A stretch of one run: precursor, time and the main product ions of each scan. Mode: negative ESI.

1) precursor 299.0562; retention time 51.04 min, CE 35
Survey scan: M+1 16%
strong (>30%): 284.098

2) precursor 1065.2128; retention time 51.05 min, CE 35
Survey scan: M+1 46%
strong (>30%): 727.485 870.991 889.490 1003.458 1047.459
medium (5-30%): 449.531 503.281 587.221 591.054 595.122 637.211 713.196 771.397 903.494 926.488 927.388 979.127 1028.856

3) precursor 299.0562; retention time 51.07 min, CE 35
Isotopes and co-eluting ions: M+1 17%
strong (>30%): 284.095

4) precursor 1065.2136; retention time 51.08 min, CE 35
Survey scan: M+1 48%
strong (>30%): 625.325 709.469 889.391 1047.707
medium (5-30%): 473.292 503.421 599.064 656.726 727.762 753.437 771.235 845.472 871.451 921.774 933.564 978.366 1021.525 1046.711

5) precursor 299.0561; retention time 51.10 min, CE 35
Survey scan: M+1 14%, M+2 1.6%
strong (>30%): 284.019

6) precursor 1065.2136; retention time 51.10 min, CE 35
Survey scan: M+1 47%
strong (>30%): 473.058 563.422 581.507 595.556 709.693 889.455 1003.010 1047.357
medium (5-30%): 299.326 449.431 502.321 525.323 566.634 589.279 872.239 885.694 915.505 1045.914

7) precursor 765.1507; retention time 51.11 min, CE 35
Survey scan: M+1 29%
strong (>30%): 677.038
medium (5-30%): 617.106 720.560
weak (<5%): 575.246 619.251 635.088 721.322 747.282

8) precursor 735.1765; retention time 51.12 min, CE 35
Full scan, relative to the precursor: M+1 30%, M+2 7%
strong (>30%): 691.233
medium (5-30%): 285.002 539.467 559.398 647.118 649.129 673.134 690.558 717.082
weak (<5%): 587.338 615.347 661.254

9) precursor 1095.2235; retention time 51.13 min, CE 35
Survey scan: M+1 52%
strong (>30%): 919.418
medium (5-30%): 503.143 545.440 587.301 605.205 1005.962 1035.497 1051.397 1053.134
weak (<5%): 1006.677 1062.114

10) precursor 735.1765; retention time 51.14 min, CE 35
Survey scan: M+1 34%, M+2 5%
strong (>30%): 559.379 647.170 690.684 691.345 717.460
medium (5-30%): 285.096 454.275 541.368 579.178 615.200 643.266 648.431 649.201 661.380 669.161 673.258 701.668 716.817

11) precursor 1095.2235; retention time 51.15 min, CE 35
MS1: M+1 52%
strong (>30%): 503.255 504.268 919.499 920.346 1052.604
medium (5-30%): 450.371 488.282 563.247 587.028 588.243 605.289 613.466 869.980 918.368 1034.328 1051.512 1053.495 1077.294

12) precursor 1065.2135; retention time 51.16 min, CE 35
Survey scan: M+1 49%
strong (>30%): 473.184 474.317 503.247 504.217 563.252 772.180 874.499 887.391 1022.442 1047.507 1048.576
medium (5-30%): 299.333 432.186 451.368 457.499 607.540 666.353 753.540

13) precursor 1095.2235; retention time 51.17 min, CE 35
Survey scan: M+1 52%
strong (>30%): 919.428 1051.390
medium (5-30%): 417.405 503.122 505.420 507.361 563.196 587.388 605.279 671.273 739.448 794.436 1053.092
weak (<5%): 434.271 511.056 932.363 1008.332 1077.240

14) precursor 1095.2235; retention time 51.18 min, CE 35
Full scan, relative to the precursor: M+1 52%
strong (>30%): 503.188 504.355 919.349 920.526 1051.680 1052.587
medium (5-30%): 564.452 587.441 609.318 704.308 740.419 971.601 978.005 1000.196 1036.118 1068.305 1077.670 1078.480

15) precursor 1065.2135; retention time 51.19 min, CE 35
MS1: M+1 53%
strong (>30%): 464.342 472.073 473.272 474.283 562.930 573.295 589.233 627.440 692.473 873.595 889.332 890.435 922.227 992.082 1003.425 1004.257 1005.345 1048.391

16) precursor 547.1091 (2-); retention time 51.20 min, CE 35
strong (>30%): 268.480 269.270 270.100 414.393 415.248 501.290 528.470
medium (5-30%): 253.170 349.339 371.192 379.450 381.607 383.201 399.109 445.675 503.157 516.345 531.794

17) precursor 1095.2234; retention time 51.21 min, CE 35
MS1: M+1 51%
strong (>30%): 919.255
medium (5-30%): 587.463 644.493 824.270 1032.278 1051.448
weak (<5%): 507.237 549.385 890.296

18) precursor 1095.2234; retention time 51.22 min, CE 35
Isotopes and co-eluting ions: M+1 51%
strong (>30%): 503.212 919.554 920.593 1051.662
medium (5-30%): 461.357 504.221 508.450 588.316 718.209 918.607 964.518 1016.499 1034.218 1052.395 1053.358 1078.494
weak (<5%): 562.787 629.036

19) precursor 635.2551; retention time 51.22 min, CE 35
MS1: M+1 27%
strong (>30%): 491.261 533.298
medium (5-30%): 299.081 573.240 575.199
weak (<5%): 284.201 593.223

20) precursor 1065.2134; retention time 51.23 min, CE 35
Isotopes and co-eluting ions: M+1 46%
strong (>30%): 299.129 473.196 1004.465 1022.165 1048.507
medium (5-30%): 300.181 365.876 434.287 449.281 659.385 754.308 876.239 890.469 943.958 945.208 964.613 979.568 1047.421

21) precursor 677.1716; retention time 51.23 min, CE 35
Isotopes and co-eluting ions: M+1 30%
strong (>30%): 633.163
medium (5-30%): 600.323 617.259 635.180 644.233
weak (<5%): 645.238

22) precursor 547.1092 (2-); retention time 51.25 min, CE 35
strong (>30%): 269.115 270.081 414.857
medium (5-30%): 199.034 271.108 325.123 413.356 415.491 421.837 426.584 459.378 471.295 501.264 504.465 505.447 519.381 529.558 537.881

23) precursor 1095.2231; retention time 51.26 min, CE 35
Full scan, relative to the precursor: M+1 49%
strong (>30%): 919.800 920.465 921.477 1052.347 1053.392
medium (5-30%): 505.696 560.378 587.961 758.146 911.287 958.585 1006.186 1017.496 1034.458 1035.540 1065.837 1067.383 1078.668

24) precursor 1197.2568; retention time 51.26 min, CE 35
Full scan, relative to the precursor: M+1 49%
strong (>30%): 605.164 633.353 901.696 1153.226 1179.399
medium (5-30%): 485.027 563.308 565.315 709.456 877.303 927.225 1013.209 1017.783 1019.183 1020.538 1024.379 1135.269 1153.937

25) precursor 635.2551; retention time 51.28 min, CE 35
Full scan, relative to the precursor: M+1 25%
strong (>30%): 491.291 533.199
medium (5-30%): 299.065 573.242

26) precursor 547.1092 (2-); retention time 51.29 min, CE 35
strong (>30%): 269.084 270.181 371.186 403.079 415.377 427.283 528.347 529.504
medium (5-30%): 271.101 299.150 330.155 385.142 413.133 426.288 446.278 470.939 510.500 524.888

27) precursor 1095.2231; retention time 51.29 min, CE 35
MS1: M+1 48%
strong (>30%): 919.350 920.456 921.529 1052.269 1053.276 1078.580
medium (5-30%): 505.210 506.662 546.170 581.323 587.243 605.493 679.457 884.231 913.299 1034.433 1036.083 1064.792

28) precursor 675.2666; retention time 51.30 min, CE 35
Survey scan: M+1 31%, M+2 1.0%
strong (>30%): 599.311 643.212

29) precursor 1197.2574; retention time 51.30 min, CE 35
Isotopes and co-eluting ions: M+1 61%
strong (>30%): 605.253 697.223 924.641 927.490 935.351 1017.330 1035.223 1053.552 1110.861 1179.295
medium (5-30%): 588.432 649.359 807.579 925.603 926.417 1045.145 1067.431 1121.369

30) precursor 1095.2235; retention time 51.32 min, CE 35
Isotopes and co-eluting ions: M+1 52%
strong (>30%): 920.290 921.413 1052.435
medium (5-30%): 504.324 529.641 934.414 985.001 1053.493 1054.692 1067.249 1077.766 1079.441
weak (<5%): 502.180 505.374 521.392 587.290 771.038 1078.712

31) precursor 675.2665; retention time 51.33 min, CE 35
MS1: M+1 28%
strong (>30%): 599.277 643.191

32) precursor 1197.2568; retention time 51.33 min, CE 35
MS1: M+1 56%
strong (>30%): 605.423 904.290 1020.300 1153.077
medium (5-30%): 563.247 635.351 649.204 661.756 723.457 927.119 949.207 1165.446 1178.695

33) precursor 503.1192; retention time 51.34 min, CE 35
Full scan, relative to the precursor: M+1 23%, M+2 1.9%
strong (>30%): 489.184
medium (5-30%): 299.098 300.222 488.159
weak (<5%): 284.067 285.188 298.067

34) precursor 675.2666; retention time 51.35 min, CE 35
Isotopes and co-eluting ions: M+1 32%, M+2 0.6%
strong (>30%): 599.270 643.229

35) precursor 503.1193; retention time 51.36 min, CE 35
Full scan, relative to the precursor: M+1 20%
strong (>30%): 489.161
medium (5-30%): 299.150 300.099 488.291
weak (<5%): 284.115 285.062 298.162

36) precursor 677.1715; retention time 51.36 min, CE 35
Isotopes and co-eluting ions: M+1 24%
strong (>30%): 601.314 645.154
medium (5-30%): 299.096 599.331 618.411 634.151 646.346 659.361
weak (<5%): 501.499 600.413 617.264 636.318

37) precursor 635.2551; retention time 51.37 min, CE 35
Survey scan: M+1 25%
strong (>30%): 491.310 492.266 533.372 534.332
medium (5-30%): 299.267 300.244 574.330 576.319 594.368
weak (<5%): 285.228 573.538

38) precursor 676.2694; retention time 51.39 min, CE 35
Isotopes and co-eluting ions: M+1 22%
strong (>30%): 600.285 644.225
medium (5-30%): 599.534 643.383
weak (<5%): 558.232

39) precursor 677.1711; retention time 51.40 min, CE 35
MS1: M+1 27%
strong (>30%): 601.362 634.184 645.270
medium (5-30%): 300.113 600.193 602.515 618.129 633.251 636.038 644.572 646.219 659.310 660.317
weak (<5%): 617.439

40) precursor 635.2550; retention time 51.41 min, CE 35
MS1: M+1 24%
strong (>30%): 491.221 492.230 534.245
medium (5-30%): 299.143 300.180 533.262 574.408 576.192 594.330
weak (<5%): 284.075 285.096 593.683

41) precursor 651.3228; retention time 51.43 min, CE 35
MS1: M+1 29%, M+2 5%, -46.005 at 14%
strong (>30%): 475.337
medium (5-30%): 589.328 633.320
weak (<5%): 607.289

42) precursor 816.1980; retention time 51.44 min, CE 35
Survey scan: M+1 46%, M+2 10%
strong (>30%): 772.153
medium (5-30%): 605.259
weak (<5%): 798.366

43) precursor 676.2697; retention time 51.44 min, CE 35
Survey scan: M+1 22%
strong (>30%): 600.335 644.233
medium (5-30%): 599.379 643.220

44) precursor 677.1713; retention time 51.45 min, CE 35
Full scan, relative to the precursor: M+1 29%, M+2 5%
strong (>30%): 601.334 634.217 645.228
medium (5-30%): 599.385 600.388 617.080 618.187 633.604 636.184 644.401 646.161 659.473
weak (<5%): 299.134 592.204 602.239

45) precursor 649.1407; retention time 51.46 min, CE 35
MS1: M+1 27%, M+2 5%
strong (>30%): 471.367 472.310 473.455 588.207 589.335 605.168 606.213 607.221 630.374 631.412
medium (5-30%): 455.372 463.276 487.347 568.582 569.549 586.163 587.247 603.987

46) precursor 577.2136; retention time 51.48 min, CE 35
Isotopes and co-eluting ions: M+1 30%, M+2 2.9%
strong (>30%): 517.287 533.192 535.366
medium (5-30%): 241.243 299.186 301.259 355.253 373.293 415.221 427.096 445.022 475.255 558.197 559.287
weak (<5%): 403.090 414.046 499.263 531.959

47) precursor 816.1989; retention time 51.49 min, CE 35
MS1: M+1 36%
strong (>30%): 772.170
medium (5-30%): 605.273 771.510 797.352
weak (<5%): 798.333

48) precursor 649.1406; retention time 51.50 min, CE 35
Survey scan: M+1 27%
strong (>30%): 471.281 472.389 473.398 630.286 631.303
medium (5-30%): 455.439 469.194 556.206 586.318 588.272 589.265 605.222 606.352 607.176 613.424
weak (<5%): 299.159 503.300 603.122

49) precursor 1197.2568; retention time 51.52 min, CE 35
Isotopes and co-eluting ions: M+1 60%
strong (>30%): 545.271 1112.145 1161.255 1166.312 1179.609 1180.430
medium (5-30%): 1108.416 1154.359

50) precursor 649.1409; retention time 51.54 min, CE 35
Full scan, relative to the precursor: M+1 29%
strong (>30%): 471.358 472.338 473.347 630.306 631.407
medium (5-30%): 454.357 503.219 586.299 587.276 588.170 589.124 604.294 605.165 606.165 607.201
weak (<5%): 571.541 602.480 616.331

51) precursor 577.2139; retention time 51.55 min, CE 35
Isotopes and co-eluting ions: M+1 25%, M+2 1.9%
strong (>30%): 517.295 533.243 535.410
medium (5-30%): 241.068 283.204 299.105 301.181 355.341 373.306 397.413 401.278 439.166 445.257 470.900 475.235 534.715 558.382 559.472

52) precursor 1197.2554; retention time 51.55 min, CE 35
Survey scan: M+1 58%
strong (>30%): 606.353 613.354 628.505 952.313 990.349 1016.715 1108.164 1111.959 1170.384 1180.249
medium (5-30%): 418.450 523.193 545.165 1150.329 1167.501

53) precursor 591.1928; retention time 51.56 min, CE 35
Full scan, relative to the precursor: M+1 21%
strong (>30%): 415.225 445.166
medium (5-30%): 269.221 290.952 297.068 413.488 427.321 446.992 449.168 453.062 471.317 505.174 531.002 544.722 547.004 549.208 573.011 576.509

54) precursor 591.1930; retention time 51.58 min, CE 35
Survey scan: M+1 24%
strong (>30%): 415.401 445.240
medium (5-30%): 255.191 372.119 427.078 429.412 455.320 467.180 485.356 518.574 529.369 533.228 545.427 547.749 549.155 559.868 564.133 573.514

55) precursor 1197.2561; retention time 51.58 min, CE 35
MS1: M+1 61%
strong (>30%): 429.912 488.388 533.293 565.026 566.176 606.205 840.256 927.089 1036.240 1126.215 1153.556 1180.371
medium (5-30%): 926.054 1022.408 1164.459

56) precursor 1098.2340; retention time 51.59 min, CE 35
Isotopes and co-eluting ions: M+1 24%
strong (>30%): 512.405 921.529 922.470 975.388 1053.593 1054.731 1056.435 1079.446
medium (5-30%): 503.538 579.137 604.849 673.023 742.572 959.563 1007.586 1038.395 1061.291 1067.683

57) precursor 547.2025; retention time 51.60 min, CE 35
strong (>30%): 299.098 502.942
medium (5-30%): 253.179

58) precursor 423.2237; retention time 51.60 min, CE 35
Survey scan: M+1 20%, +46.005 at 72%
strong (>30%): 291.114
medium (5-30%): 161.005

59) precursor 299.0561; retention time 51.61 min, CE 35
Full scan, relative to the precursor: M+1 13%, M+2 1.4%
strong (>30%): 284.077

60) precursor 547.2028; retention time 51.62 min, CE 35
strong (>30%): 253.046 299.073 503.154
medium (5-30%): 241.109 295.069 502.432
weak (<5%): 199.136

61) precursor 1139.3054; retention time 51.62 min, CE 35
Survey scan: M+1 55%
strong (>30%): 605.466 927.546 959.625 963.395 1033.707 1047.389 1055.173 1121.501
medium (5-30%): 574.273 633.431 1019.435 1107.264

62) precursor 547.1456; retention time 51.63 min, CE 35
strong (>30%): 253.084 299.084 502.946
medium (5-30%): 199.159 241.165 295.129
weak (<5%): 325.167 385.132

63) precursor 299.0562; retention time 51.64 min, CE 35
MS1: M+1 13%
strong (>30%): 284.039

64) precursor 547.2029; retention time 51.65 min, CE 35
strong (>30%): 253.100 299.043 502.971
medium (5-30%): 199.167 241.154
weak (<5%): 295.042 325.146 385.105

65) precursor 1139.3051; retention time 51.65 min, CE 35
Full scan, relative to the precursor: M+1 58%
strong (>30%): 962.538 963.270
medium (5-30%): 366.883 956.103 959.424 1019.227 1041.373 1050.480 1121.391

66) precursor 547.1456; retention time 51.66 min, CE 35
strong (>30%): 253.085 299.122 502.982
medium (5-30%): 199.120 241.195 295.111
weak (<5%): 325.271 385.046 487.231

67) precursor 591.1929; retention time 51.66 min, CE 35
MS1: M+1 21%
strong (>30%): 416.348 445.155 446.207
medium (5-30%): 270.157 272.131 394.274 454.069 463.449 472.069 477.575 483.379 486.399 520.420 532.543 548.487 550.576 556.930 574.437

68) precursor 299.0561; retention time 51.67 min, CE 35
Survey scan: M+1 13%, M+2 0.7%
strong (>30%): 284.012

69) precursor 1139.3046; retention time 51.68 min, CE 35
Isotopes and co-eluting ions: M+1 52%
strong (>30%): 733.440 943.692 1109.025 1121.374
medium (5-30%): 399.046 561.165

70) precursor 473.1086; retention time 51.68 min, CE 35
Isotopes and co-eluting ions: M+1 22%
strong (>30%): 269.061
medium (5-30%): 268.100 413.219

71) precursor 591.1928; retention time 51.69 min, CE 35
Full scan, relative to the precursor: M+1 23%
strong (>30%): 415.315 416.315 445.176 446.203
medium (5-30%): 428.303 430.940 472.340 477.726 486.156 529.418 530.218 550.376 556.117 560.745 561.397 563.038 573.249 574.168

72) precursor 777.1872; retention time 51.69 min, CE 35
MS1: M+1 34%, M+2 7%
strong (>30%): 733.061

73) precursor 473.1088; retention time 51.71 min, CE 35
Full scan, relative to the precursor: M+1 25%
strong (>30%): 269.094
medium (5-30%): 268.280 413.184

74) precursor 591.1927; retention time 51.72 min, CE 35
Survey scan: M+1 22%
strong (>30%): 415.298 416.374 445.069 446.225 548.435 574.463
medium (5-30%): 263.230 409.163 417.426 427.190 436.662 471.468 503.416 530.403 532.888 550.292 564.665 570.710

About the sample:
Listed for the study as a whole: Petroselinum crispum, blank sample
Instrument: LTQ-FT (Thermo Fisher Scientific)
Run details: organism: Petroselinum crispum; treatment: greenhouse grown; cultivar: Paramount
Study: LC-MS analysis of parsley
Accession: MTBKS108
